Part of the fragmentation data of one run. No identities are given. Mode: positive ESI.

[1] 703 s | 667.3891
m/z  intensidad
97.1015  97
128.0763  119
183.0643  97
205.1919  88
277.1122  94
297.1499  92
307.1976  86
328.2225  136
329.2496  91
339.1917  124
340.2909  86
354.9886  98
365.1255  116
406.1732  92
608.3864  114
664.3937  108
664.5734  135
667.3922  999

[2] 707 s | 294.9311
m/z  intensidad
78.8846  102
100.9725  87
115.9617  999
116.9716  129
117.9581  877
119.9537  271
121.9516  118
133.9722  131
135.9661  197
179.1454  86
189.9700  86
194.0879  131
195.9660  89
229.9500  292
231.9387  112
247.1623  90
247.9610  125
277.1584  90

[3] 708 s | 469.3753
m/z  intensidad
90.9726  51
185.0220  60
186.9983  52
195.0585  42
199.0255  72
216.8915  44
217.0789  47
237.1197  54
327.2330  49
331.2147  57
334.0642  42
337.1540  54
399.0421  43
454.2899  43
466.5207  66
467.3582  54
467.5286  51
469.3762  999

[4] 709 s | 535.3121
m/z  intensidad
119.0865  148
212.1461  148
282.2709  173
287.0538  126
313.1418  133
335.7994  143
336.7893  126
336.8108  130
364.8003  118
369.2596  118
401.1294  116
408.7786  186
413.0726  116
444.8058  126
445.2897  145
449.2033  118
533.4386  156
535.3112  999

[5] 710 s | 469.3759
m/z  intensidad
133.0776  44
138.9469  44
163.0732  39
168.9894  54
173.0968  46
190.9905  52
195.0916  41
197.0566  56
216.0052  41
333.1417  40
343.2038  45
405.1680  47
422.4326  47
466.5332  110
467.2344  46
467.2993  53
467.5319  59
469.3772  999

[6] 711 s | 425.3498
m/z  intensidad
116.9720  123
116.9760  66
145.0171  63
153.9966  60
157.0107  104
170.9902  72
173.0042  71
175.9995  69
183.0461  62
187.0019  62
187.1206  62
189.0016  111
195.0621  67
203.0144  99
223.0943  76
227.0412  58
229.1710  59
425.3517  999

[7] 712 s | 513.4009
m/z  intensidad
130.1542  50
136.0521  56
143.0704  50
183.9420  45
202.9968  56
211.1022  44
211.1455  47
218.0962  43
253.2462  43
269.0809  48
274.2738  65
281.1704  54
283.2583  87
341.1998  46
357.1866  45
361.1684  68
409.7905  44
513.4011  999

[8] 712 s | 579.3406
m/z  intensidad
133.1006  123
195.0889  118
217.0993  108
241.0815  106
243.9727  102
255.2588  129
278.1919  108
299.0717  118
301.1381  118
341.2044  102
373.2406  136
381.2806  121
437.1727  104
449.1441  114
511.9303  112
551.3526  104
577.4832  237
579.3390  999

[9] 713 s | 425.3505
m/z  intensidad
117.9547  94
118.9693  60
130.9989  55
132.0043  59
153.0157  63
158.9915  91
170.9915  138
173.0143  58
174.9899  83
183.0399  84
185.0070  76
191.0011  90
198.9937  58
203.0176  70
205.0112  63
246.0821  57
288.9493  59
425.3508  999

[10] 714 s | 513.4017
m/z  intensidad
167.0339  41
181.0473  39
190.9960  41
209.0738  43
256.2587  66
283.2504  60
309.2213  39
309.8123  41
323.7863  39
328.2151  51
336.7906  46
343.2169  42
367.2110  41
443.1386  61
466.2768  43
469.2776  44
485.4019  42
513.4020  999

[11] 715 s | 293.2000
m/z  intensidad
97.0640  75
115.9617  924
116.9657  75
117.9572  999
118.9604  95
119.9508  85
126.9649  113
128.9503  138
133.9701  217
140.9949  75
149.0903  76
155.0885  83
169.0977  85
211.9453  76
229.9517  371
230.9644  75
254.2746  83
291.2554  77

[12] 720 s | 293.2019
m/z  intensidad
80.9689  81
115.9619  999
117.9572  639
118.9626  82
119.9519  120
123.0403  101
126.9627  79
133.9743  109
137.0957  106
137.9807  91
158.9792  81
187.8714  78
211.9411  146
221.1298  94
229.9516  147
230.9570  79
255.2106  88
291.2628  105

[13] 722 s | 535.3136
m/z  intensidad
149.0566  125
175.0716  121
209.0852  155
214.8965  139
221.2247  145
226.8956  121
282.2702  408
283.0766  133
301.2079  135
310.1342  139
318.7896  207
339.1768  119
363.7811  197
373.1578  151
400.2377  135
426.7868  135
532.3912  161
535.3134  999

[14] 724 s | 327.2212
m/z  intensidad
115.9632  68
117.9569  78
192.8685  74
210.8784  95
215.8818  188
216.8896  61
220.8631  65
222.8561  64
228.8895  54
232.8531  51
233.8955  155
234.8920  68
235.8888  50
238.8748  80
243.8788  55
261.8861  91
325.2020  110
327.2217  999

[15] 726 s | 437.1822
m/z  intensidad
98.9627  136
158.9898  112
167.0511  119
171.0309  128
175.0022  112
185.0210  113
188.0098  119
199.0137  110
199.9992  110
231.0906  110
255.0479  144
270.3134  115
299.1492  113
303.1143  234
315.1564  115
435.1956  135
435.3046  193
437.1802  999

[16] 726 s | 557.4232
m/z  intensidad
159.0414  83
167.1744  103
231.0332  92
233.0619  83
233.0831  86
282.8279  95
301.2087  125
303.2267  80
325.2022  78
343.2140  123
352.8589  78
357.0832  75
389.1845  94
429.1778  74
453.2288  92
530.3132  77
555.3630  95
557.4247  999

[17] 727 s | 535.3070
m/z  intensidad
165.0455  102
183.0498  99
183.0767  100
189.0004  114
229.0164  128
233.0710  118
234.0796  109
296.1075  133
300.1126  102
316.7876  99
351.2440  99
359.0956  132
408.7789  204
453.3092  105
473.7988  102
490.7834  104
533.4728  100
535.3076  999

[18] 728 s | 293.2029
m/z  intensidad
115.9605  999
116.9688  87
117.9573  604
119.9561  97
122.9475  71
124.1118  82
133.9725  268
135.0772  73
135.9700  85
136.0841  75
158.9613  75
163.1411  73
197.1033  93
204.1871  83
226.1230  88
229.9494  206
238.1451  100
278.1211  81

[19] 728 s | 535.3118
m/z  intensidad
194.1841  127
211.1648  115
214.0661  115
233.8065  127
235.1211  117
271.1057  144
282.2693  177
301.2160  173
318.7898  137
336.7893  181
365.1480  152
371.2200  121
377.1798  121
381.7916  121
402.2191  123
413.0586  127
469.3812  123
535.3103  999

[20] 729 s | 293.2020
m/z  intensidad
90.9762  76
115.9616  999
116.9692  80
117.9574  627
119.9542  172
125.9613  83
126.9650  65
158.9542  72
177.1193  77
178.1355  72
211.9381  90
221.1594  79
229.9520  196
231.9578  77
247.9523  73
247.9757  69
291.1867  77
291.2650  82

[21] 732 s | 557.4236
m/z  intensidad
90.9759  83
204.0506  80
233.0706  75
255.0511  78
273.0064  75
293.2108  77
301.1225  80
320.2251  81
332.1722  112
355.1852  124
417.8186  84
511.4510  80
549.2887  95
554.2800  115
554.3736  102
555.0712  78
555.3999  102
557.4257  999

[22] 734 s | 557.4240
m/z  intensidad
175.0260  71
189.0032  60
196.0608  80
226.0660  87
231.0936  68
237.1031  61
255.0828  61
257.0453  67
259.1177  61
270.1315  62
271.0328  73
288.0397  65
323.1520  70
338.1802  85
367.1673  69
376.2496  73
388.0267  79
557.4263  999

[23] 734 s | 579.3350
m/z  intensidad
101.0578  134
174.9892  120
181.9408  129
193.1852  134
251.1835  147
255.0891  156
301.1328  167
301.2040  129
317.0424  134
360.2793  116
373.2228  201
374.1589  116
436.1279  132
455.2156  105
529.6451  112
534.5466  185
577.3786  149
579.3354  999

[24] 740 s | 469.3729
m/z  intensidad
90.9738  41
184.8908  47
185.0080  55
191.0605  38
194.0089  39
201.0176  46
244.0826  45
246.1895  45
285.0982  39
285.1787  43
335.1529  41
335.1887  38
339.1612  54
370.1395  39
376.2372  56
466.5209  83
467.5233  53
469.3731  999

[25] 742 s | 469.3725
m/z  intensidad
135.0792  49
140.9967  37
145.0137  43
157.0172  38
163.0823  39
185.0037  50
186.9970  35
189.0009  72
193.0524  41
201.0009  41
254.1215  39
257.0641  35
341.1850  35
359.1786  35
375.2435  35
428.1813  40
466.5187  58
469.3742  999

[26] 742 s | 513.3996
m/z  intensidad
135.1162  42
184.9775  40
194.9933  43
208.8800  47
213.0449  55
215.1167  65
217.0539  50
230.0972  40
256.2563  52
271.1536  46
309.8000  40
329.2293  65
339.3176  40
349.1345  40
363.7863  47
460.3781  64
469.1499  45
513.3970  999

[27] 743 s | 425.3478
m/z  intensidad
140.0024  55
145.0114  66
146.0040  85
147.0073  57
168.0311  63
170.9928  58
173.0024  79
174.9850  84
199.0022  60
199.0101  59
199.0186  107
199.9933  64
281.0952  90
289.1402  70
297.1753  56
356.9288  59
381.1578  55
425.3482  999

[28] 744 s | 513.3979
m/z  intensidad
100.1108  41
135.1092  45
138.1015  45
139.1078  46
203.0323  43
233.0737  42
250.0786  44
255.0473  39
256.2544  57
283.2576  49
295.1093  45
351.2324  71
408.7798  73
449.1960  44
471.4086  49
511.3095  39
511.4099  50
513.3980  999

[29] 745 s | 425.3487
m/z  intensidad
101.9710  75
147.1158  65
158.9597  65
166.9996  65
170.9897  121
171.0126  64
176.9862  68
176.9972  64
181.0395  68
184.9813  100
185.0082  101
188.9969  97
199.0205  87
203.0181  154
245.0809  63
292.7376  74
315.2043  77
425.3478  999

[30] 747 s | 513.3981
m/z  intensidad
146.9062  48
169.1255  48
183.9436  52
211.0894  45
225.1075  53
233.0679  49
254.9747  43
283.2587  51
284.3172  53
307.7883  49
327.2179  53
334.8037  52
341.1731  53
343.2150  138
354.2341  43
382.1328  66
427.1786  43
513.3984  999

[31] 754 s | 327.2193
m/z  intensidad
116.9681  67
117.9543  64
118.9660  68
192.8655  119
210.8801  69
212.8707  91
215.8839  142
222.8637  60
230.8574  72
233.8941  167
235.8893  65
238.8712  65
240.8669  78
243.8757  132
256.8835  105
258.8730  69
325.2028  91
327.2194  999

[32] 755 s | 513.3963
m/z  intensidad
116.1000  72
131.0320  66
167.0658  111
174.9964  60
190.8624  60
203.0600  60
226.8846  52
249.1702  61
256.2589  94
283.2511  147
319.7827  51
327.2122  57
336.7911  80
343.2138  75
351.2164  68
399.2406  55
511.3384  57
513.3982  999

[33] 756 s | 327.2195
m/z  intensidad
115.9599  109
128.9652  69
192.8651  79
202.8622  71
210.8770  176
215.8824  288
217.8822  102
220.8614  72
222.8556  122
228.8893  83
230.8652  70
233.8909  257
234.8931  75
243.8789  86
245.8684  76
263.8763  77
325.2028  103
327.2198  999

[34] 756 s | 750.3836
m/z  intensidad
89.0576  29
651.5184  25
654.2992  23
693.3239  29
693.6241  27
709.3582  999
710.3591  458
711.3565  460
711.4792  22
711.5432  22
712.3602  175
713.3589  24

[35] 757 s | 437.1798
m/z  intensidad
119.0008  130
135.9674  123
158.9630  123
167.0298  165
173.0011  116
184.0400  116
196.0294  116
199.0241  121
213.0773  118
214.0387  123
282.0650  114
303.1102  136
311.1299  119
313.1527  129
316.1568  130
333.1895  114
435.2547  114
437.1786  999

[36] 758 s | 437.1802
m/z  intensidad
115.9610  101
142.9979  136
146.0181  111
158.9907  111
174.9886  107
185.0158  117
191.0229  180
201.0372  178
227.0196  103
236.0719  122
249.9524  105
281.1613  118
313.1495  159
413.1174  262
425.4086  111
435.1532  130
435.2665  149
437.1817  999

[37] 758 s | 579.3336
m/z  intensidad
109.1004  114
119.0811  102
195.1205  151
223.0182  104
249.1171  120
301.1329  203
301.2121  120
325.2113  128
343.2165  110
355.1915  104
370.1238  126
437.2064  108
457.0353  112
493.2288  108
496.2440  106
503.3228  122
576.3765  106
579.3322  999

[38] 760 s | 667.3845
m/z  intensidad
177.1067  122
190.8985  102
271.0846  108
281.0516  115
292.9719  94
297.1888  96
302.0089  108
302.9354  123
316.1867  125
327.2249  99
343.2095  115
364.1789  132
365.2228  120
579.9713  92
622.4944  102
629.4269  113
665.4658  141
667.3815  999

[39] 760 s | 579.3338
m/z  intensidad
132.9941  75
243.0589  79
255.0854  68
267.0092  78
268.2842  68
272.1427  88
301.1348  81
327.2052  139
328.2182  71
367.1627  82
397.2066  68
411.0882  104
452.2128  69
465.1068  102
539.4602  91
553.5443  68
577.4493  130
579.3354  999

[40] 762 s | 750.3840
m/z  intensidad
86.1018  24
97.0986  27
137.1334  23
333.1675  23
653.2980  22
680.0592  26
693.3352  23
696.3176  21
709.3580  999
709.6180  24
710.3614  629
711.3585  582
712.3597  181
713.3538  30

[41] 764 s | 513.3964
m/z  intensidad
83.0836  78
115.9609  66
128.9787  63
141.0836  79
195.0899  60
199.0213  82
201.8665  69
209.0748  60
215.0928  65
228.0959  65
231.0051  88
256.2603  97
343.2137  109
378.2325  64
406.7824  69
408.7751  79
470.3764  67
513.3960  999

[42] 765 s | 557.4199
m/z  intensidad
69.9757  68
175.1437  49
194.9872  69
233.0640  51
239.1172  50
266.8268  50
277.1294  59
315.1574  57
327.2198  141
353.2458  47
373.2237  47
458.3234  50
469.3552  58
471.2001  48
478.8073  47
554.2432  85
555.4810  49
557.4222  999

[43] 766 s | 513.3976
m/z  intensidad
175.9997  53
208.0041  66
212.2338  54
229.8013  58
256.2536  82
269.1241  60
283.2569  146
285.7693  53
307.0449  84
315.2845  59
318.7919  54
327.2067  60
343.2082  122
344.2002  59
379.1412  59
510.4560  53
511.3411  54
513.3972  999

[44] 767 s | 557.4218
m/z  intensidad
135.1135  72
174.9912  64
232.9912  74
246.0831  63
255.0469  66
297.1608  67
301.1419  81
318.3094  73
331.1573  95
343.2163  68
354.2553  68
393.1439  68
421.2042  66
508.2444  87
532.2216  64
555.4040  80
555.4616  66
557.4214  999

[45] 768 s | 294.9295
m/z  intensidad
100.9596  68
115.9609  740
115.9856  86
116.9682  132
117.9560  999
119.8785  67
119.9528  99
121.9483  85
135.9683  68
151.0666  110
203.0884  68
211.9341  96
227.1454  70
229.9510  84
235.1535  70
247.9563  104
271.0711  66
293.1841  75

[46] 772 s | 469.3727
m/z  intensidad
121.0629  49
130.9933  39
168.0356  45
172.1366  53
192.9964  39
210.0817  39
227.0282  39
246.1795  39
301.2009  83
401.1251  42
425.2866  40
427.2999  48
439.3487  44
440.3366  39
466.5205  61
467.4533  41
467.5266  111
469.3717  999

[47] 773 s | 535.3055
m/z  intensidad
95.0857  136
113.1335  110
219.0520  110
233.0637  110
255.0697  141
282.2667  228
298.9552  138
301.2059  103
308.8130  112
315.0125  106
326.8232  105
336.7955  188
349.0626  124
409.7702  164
426.7892  110
532.3802  108
533.4009  160
535.3055  999

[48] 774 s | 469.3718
m/z  intensidad
132.9823  56
145.0922  49
149.0891  58
150.0079  55
183.0058  50
185.0127  53
189.0036  57
229.0723  54
239.1170  53
260.1734  50
274.9560  64
285.1141  50
339.1725  84
379.3152  52
421.2375  75
462.6823  53
466.5203  71
469.3720  999

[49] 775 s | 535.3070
m/z  intensidad
95.0818  99
226.9383  94
248.0699  96
262.8477  96
281.2974  109
282.2717  109
301.2028  105
326.9454  105
354.8044  94
380.1790  106
383.7920  118
408.7678  102
426.7863  115
459.7965  97
486.2426  124
487.3872  99
533.3900  105
535.3090  999

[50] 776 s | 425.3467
m/z  intensidad
117.9578  113
128.9831  74
131.9596  81
152.9952  79
153.9975  82
158.9920  113
174.9810  115
175.9863  77
183.0449  86
185.0102  109
188.9991  154
199.0182  95
201.0173  113
269.0987  78
311.1367  79
341.1914  77
423.1804  114
425.3466  999

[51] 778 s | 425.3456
m/z  intensidad
114.1398  76
121.9633  90
141.0187  76
160.9950  123
169.0460  85
173.0002  87
183.0408  102
184.9753  121
185.0008  87
189.0021  120
195.0634  121
201.0188  78
219.0252  92
223.0175  93
293.1221  85
343.2007  98
355.1753  82
425.3459  999

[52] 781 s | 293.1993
m/z  intensidad
97.9502  105
114.9375  98
115.9587  999
116.9658  167
117.9549  650
118.9596  119
119.9529  242
125.9589  117
133.9704  109
134.9791  102
135.9650  92
137.9652  103
205.0754  135
211.9414  164
213.9375  138
229.9515  264
247.9609  109
254.2758  95

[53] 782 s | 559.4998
m/z  intensidad
107.0832  99
123.1120  119
158.9602  87
215.0283  83
233.0120  90
235.0889  80
288.1561  80
313.1206  83
327.2328  120
327.3478  92
330.8383  80
348.1753  89
373.2237  90
375.2032  90
393.2204  109
517.4174  83
557.4230  889
559.4976  999

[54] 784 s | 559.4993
m/z  intensidad
102.1250  86
188.9964  77
233.0634  90
259.1640  94
296.1945  90
327.2123  181
333.2322  97
361.1527  79
389.0899  95
436.1374  81
436.3201  81
437.2506  94
494.0441  81
515.2079  84
557.3567  100
557.4188  905
557.5376  97
559.4984  999

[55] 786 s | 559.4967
m/z  intensidad
73.0242  124
170.8762  128
185.8803  105
228.1220  120
233.0693  314
236.1502  116
245.1040  134
250.1649  120
317.0823  141
324.9994  118
327.2061  225
332.1043  114
337.1584  110
393.2250  124
510.3192  112
557.4216  943
557.4964  141
559.4959  999

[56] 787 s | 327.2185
m/z  intensidad
115.9586  148
116.9673  99
117.9592  110
174.8554  82
192.8680  114
202.8628  134
210.8789  115
215.8819  167
217.8743  112
228.8885  164
230.8746  93
232.8523  77
233.8905  191
238.8711  186
243.8735  178
261.8839  123
325.1998  117
327.2186  999

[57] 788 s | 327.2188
m/z  intensidad
115.9587  102
117.9563  98
192.8675  104
210.8763  127
212.8725  95
215.8820  135
217.8770  121
222.8567  80
228.8880  156
230.8593  82
233.8918  184
235.8882  146
238.8706  101
243.8767  73
245.8719  114
261.8854  97
325.2034  176
327.2181  999

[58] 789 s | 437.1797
m/z  intensidad
142.9904  78
162.9928  76
173.0122  77
183.0494  72
195.0618  80
199.0182  78
214.2537  65
225.1064  66
249.1637  88
250.0964  66
329.2459  65
335.0930  85
367.2071  78
369.2057  66
394.2396  75
395.3099  70
435.3047  82
437.1786  999

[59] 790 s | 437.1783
m/z  intensidad
137.0701  105
151.8978  126
169.0184  116
172.9901  141
179.0048  139
188.9983  121
199.0123  126
211.0937  107
217.0292  114
266.2905  105
303.1110  160
303.2141  132
313.1518  121
329.2310  141
333.1667  119
346.2229  123
435.2244  128
437.1801  999

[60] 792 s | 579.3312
m/z  intensidad
82.0700  92
132.9820  127
133.0966  98
170.0839  135
177.0872  102
253.0374  107
269.9259  144
308.0233  94
327.2184  98
339.1837  102
344.2211  96
356.1984  113
382.1496  94
425.1076  92
437.2004  131
515.1489  105
517.0997  115
579.3312  999

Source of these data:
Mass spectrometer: maXis
Run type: blank
Data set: Cave Bacteria Metabolic Profiling
MassIVE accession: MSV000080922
